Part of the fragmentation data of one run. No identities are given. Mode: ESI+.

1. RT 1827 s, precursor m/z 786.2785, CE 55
peakList = [(55.539,67),(60.008,73),(65.384,79),(76.753,66),(77.340,85),(90.470,85),(123.138,88),(129.461,82),(343.698,100)]

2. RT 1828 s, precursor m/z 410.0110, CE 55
peakList = [(51.446,80),(55.783,87),(62.716,86),(141.013,98),(301.584,95),(407.217,100)]

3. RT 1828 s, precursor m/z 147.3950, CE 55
peakList = [(65.218,77),(72.152,97),(85.167,91),(100.366,100),(107.382,92),(120.169,84),(122.222,88)]

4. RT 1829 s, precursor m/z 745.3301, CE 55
peakList = [(110.875,88),(412.273,98),(505.032,97),(652.422,100)]

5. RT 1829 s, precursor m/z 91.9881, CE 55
peakList = [(55.248,77),(67.471,89),(74.369,84),(89.869,100)]

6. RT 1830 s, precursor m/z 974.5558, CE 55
peakList = [(85.836,69),(138.229,79),(299.220,79),(300.080,76),(863.330,100)]

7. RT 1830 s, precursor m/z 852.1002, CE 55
peakList = [(112.062,87),(138.841,91),(168.836,83),(400.816,100),(463.374,97)]

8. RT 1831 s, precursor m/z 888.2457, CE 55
peakList = [(87.984,74),(274.036,77),(327.085,89),(388.449,95),(488.089,100),(524.297,85),(590.817,80)]

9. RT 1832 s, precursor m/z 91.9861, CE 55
peakList = [(52.039,82),(56.068,98),(60.976,93),(61.889,71),(64.906,83),(64.998,79),(65.925,82),(66.906,74),(69.911,80),(70.953,88),(70.994,85),(71.059,87),(72.943,91),(75.105,80),(80.024,100)]

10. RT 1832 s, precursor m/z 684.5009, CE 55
peakList = [(68.053,96),(139.014,100),(258.267,99),(427.676,89),(428.146,98)]

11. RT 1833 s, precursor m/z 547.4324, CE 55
peakList = [(52.893,77),(74.948,75),(149.178,88),(417.656,100)]

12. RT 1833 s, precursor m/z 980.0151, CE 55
peakList = [(72.007,80),(103.118,100),(222.999,90),(292.239,88),(325.391,78),(788.344,99)]

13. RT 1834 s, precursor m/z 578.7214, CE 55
peakList = [(147.039,78),(225.015,79),(384.864,100),(458.678,88)]

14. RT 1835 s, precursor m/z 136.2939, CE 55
peakList = [(50.677,85),(57.074,75),(58.229,91),(69.097,88),(100.008,100)]

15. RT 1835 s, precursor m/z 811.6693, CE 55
peakList = [(62.049,73),(118.877,96),(200.110,93),(221.138,96),(554.833,100)]

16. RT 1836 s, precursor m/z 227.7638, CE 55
peakList = [(51.453,92),(59.770,82),(67.411,91),(71.539,90),(81.796,91),(85.014,83),(99.952,91),(179.422,100)]

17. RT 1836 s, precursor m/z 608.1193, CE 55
peakList = [(66.060,79),(85.882,91),(109.096,73),(153.108,80),(283.984,91),(320.657,100),(362.830,90)]

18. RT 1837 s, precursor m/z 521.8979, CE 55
peakList = [(55.924,90),(77.044,92),(372.055,92),(414.441,100),(430.237,90)]

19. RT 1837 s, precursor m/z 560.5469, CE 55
peakList = [(51.773,66),(52.061,81),(78.759,84),(83.928,75),(373.598,96),(452.155,100)]

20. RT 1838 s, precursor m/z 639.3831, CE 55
peakList = [(51.433,62),(55.727,69),(57.313,66),(67.400,81),(67.568,66),(91.986,76),(129.585,91),(132.785,89),(224.659,82),(241.641,92),(247.775,100),(465.422,98)]

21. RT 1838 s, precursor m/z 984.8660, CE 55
peakList = [(94.907,81),(315.686,100),(686.102,97),(868.390,91),(932.128,94)]

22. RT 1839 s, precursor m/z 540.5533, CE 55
peakList = [(68.808,84),(71.485,82),(108.619,84),(183.003,85),(185.051,77),(290.922,91),(403.539,100)]

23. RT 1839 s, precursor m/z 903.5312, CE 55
peakList = [(65.990,77),(138.079,90),(164.069,80),(394.232,93),(427.033,94),(453.451,95),(774.873,100),(901.646,98)]

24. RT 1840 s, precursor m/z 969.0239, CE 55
peakList = [(78.553,96),(80.235,90),(98.215,81),(352.846,95),(770.852,100)]

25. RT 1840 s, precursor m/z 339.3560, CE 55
peakList = [(55.011,73),(69.254,100),(133.541,95),(150.472,84)]

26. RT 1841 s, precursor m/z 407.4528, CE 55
peakList = [(51.898,81),(58.938,68),(119.134,79),(149.035,74),(211.782,80),(290.129,82),(297.028,100),(320.097,87)]

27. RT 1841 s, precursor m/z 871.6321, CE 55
peakList = [(71.415,100),(82.445,94),(91.987,93),(156.604,98),(221.334,93),(241.729,81),(818.198,98)]

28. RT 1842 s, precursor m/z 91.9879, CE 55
peakList = [(86.103,100)]

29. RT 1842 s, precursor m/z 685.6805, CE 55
peakList = [(135.839,88),(276.108,88),(385.428,98),(596.815,83),(640.473,100)]

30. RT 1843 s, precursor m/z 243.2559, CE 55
peakList = [(52.852,79),(71.655,81),(76.203,79),(109.569,94),(164.819,100),(181.807,88),(213.511,84)]

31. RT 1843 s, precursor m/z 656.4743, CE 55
peakList = [(51.958,76),(53.879,74),(70.654,80),(73.671,89),(140.594,100),(149.863,94),(195.700,89),(294.990,94),(409.532,97)]

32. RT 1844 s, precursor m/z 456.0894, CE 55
peakList = [(55.219,87),(55.973,77),(56.130,78),(56.881,90),(59.227,73),(68.209,84),(114.064,88),(115.480,98),(144.606,89),(169.382,100),(169.869,96),(184.407,97)]

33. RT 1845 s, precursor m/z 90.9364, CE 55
peakList = [(51.387,79),(54.494,65),(64.244,100),(64.614,79),(74.009,77),(81.274,96),(82.844,100)]

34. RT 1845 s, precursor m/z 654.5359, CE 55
peakList = [(68.694,74),(154.274,89),(222.036,90),(276.224,100)]

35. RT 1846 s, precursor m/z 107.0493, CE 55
peakList = [(51.019,80),(68.056,86),(70.951,96),(72.875,100),(75.983,87)]

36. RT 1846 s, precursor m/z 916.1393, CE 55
peakList = [(114.001,89),(354.831,100),(388.169,96)]

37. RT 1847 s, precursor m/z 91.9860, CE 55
peakList = [(64.604,88),(65.982,90),(67.720,100)]

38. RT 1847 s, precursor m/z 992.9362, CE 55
peakList = [(82.916,82),(119.912,73),(175.078,85),(430.295,97),(533.284,91),(698.495,84),(810.353,100),(828.932,88)]

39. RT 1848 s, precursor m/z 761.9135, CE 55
peakList = [(62.967,76),(124.119,100),(203.078,95),(613.649,98)]

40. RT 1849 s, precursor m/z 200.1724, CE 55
peakList = [(86.242,91),(127.356,93),(197.949,100)]

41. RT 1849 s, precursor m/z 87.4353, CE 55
peakList = [(50.951,90),(57.481,97),(62.270,97),(66.176,98),(71.790,100)]

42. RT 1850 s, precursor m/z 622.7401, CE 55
peakList = [(54.432,63),(57.241,75),(65.045,67),(68.830,66),(92.588,78),(105.514,71),(121.336,70),(168.584,100),(185.810,87),(307.655,87),(333.607,90),(585.771,79)]

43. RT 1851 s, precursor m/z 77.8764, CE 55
peakList = [(50.489,98),(65.187,100)]

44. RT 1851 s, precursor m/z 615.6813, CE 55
peakList = [(50.272,63),(51.198,72),(69.387,73),(71.748,87),(82.756,71),(83.580,77),(149.535,83),(196.593,87),(448.327,98),(591.953,100)]

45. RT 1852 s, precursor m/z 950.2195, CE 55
peakList = [(104.022,69),(115.840,87),(145.161,78),(220.154,81),(361.366,89),(546.917,85),(704.304,92),(772.667,100)]

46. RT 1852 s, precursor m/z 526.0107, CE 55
peakList = [(96.876,100),(168.157,95),(307.238,88),(368.789,99)]

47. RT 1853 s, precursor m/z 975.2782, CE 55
peakList = [(114.851,84),(177.026,100),(328.849,94),(387.922,96),(506.227,94),(633.341,88)]

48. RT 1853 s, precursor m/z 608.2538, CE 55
peakList = [(54.073,64),(71.060,72),(83.092,72),(88.080,92),(107.893,80),(150.935,92),(204.927,95),(378.755,79),(460.283,100),(508.066,99)]

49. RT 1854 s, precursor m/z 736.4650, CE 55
peakList = [(173.225,81),(180.826,98),(224.755,89),(292.836,100),(481.302,89),(547.249,90)]

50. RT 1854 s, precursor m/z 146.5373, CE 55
peakList = [(52.340,76),(55.426,67),(66.879,68),(88.737,85),(93.448,76),(119.756,100)]

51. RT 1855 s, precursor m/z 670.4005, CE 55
peakList = [(135.132,98),(168.069,100),(216.241,99),(221.050,79),(229.813,89),(377.436,94)]

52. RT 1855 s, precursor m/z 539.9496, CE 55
peakList = [(53.868,78),(56.330,66),(61.196,74),(73.683,77),(157.219,98),(159.456,88),(178.462,100),(206.541,93),(300.193,90)]

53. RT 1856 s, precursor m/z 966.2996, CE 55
peakList = [(102.030,89),(190.018,97),(207.215,100),(496.927,96)]

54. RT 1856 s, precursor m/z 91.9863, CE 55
peakList = [(50.469,73),(50.484,70),(59.179,84),(59.819,83),(66.102,81),(69.695,100),(71.436,92),(73.921,84)]

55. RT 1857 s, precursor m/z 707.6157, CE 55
peakList = [(57.947,81),(206.169,85),(216.937,79),(237.282,97),(600.258,100)]

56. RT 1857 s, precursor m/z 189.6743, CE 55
peakList = [(64.459,98),(84.316,96),(113.264,94),(142.353,100)]

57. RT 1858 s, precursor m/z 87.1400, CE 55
peakList = [(85.418,100)]

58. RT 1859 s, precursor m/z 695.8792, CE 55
peakList = [(125.092,100),(187.389,97)]

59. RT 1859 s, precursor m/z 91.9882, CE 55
peakList = [(52.985,92),(59.082,76),(59.957,99),(66.005,100)]

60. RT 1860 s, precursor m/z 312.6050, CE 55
peakList = [(50.393,75),(51.997,71),(54.685,85),(65.359,79),(70.134,92),(113.837,83),(116.087,84),(140.578,100),(150.217,94),(248.165,99)]

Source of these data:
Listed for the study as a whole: Human (Intestinal bacteria), Mouse (Intestinal bacteria), Bacteroides (B.fragilis and B.thetaiotaomicron)
Instrument: Thermo Q-Exactive HF
Preparation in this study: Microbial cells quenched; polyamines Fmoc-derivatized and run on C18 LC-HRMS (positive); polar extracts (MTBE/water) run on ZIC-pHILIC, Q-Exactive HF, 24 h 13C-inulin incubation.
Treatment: 13C-labelled inulin tracer
Method: Fmoc-derivatization-LC-HRMS
Time: 24 h
Material: microbial cells
Dataset: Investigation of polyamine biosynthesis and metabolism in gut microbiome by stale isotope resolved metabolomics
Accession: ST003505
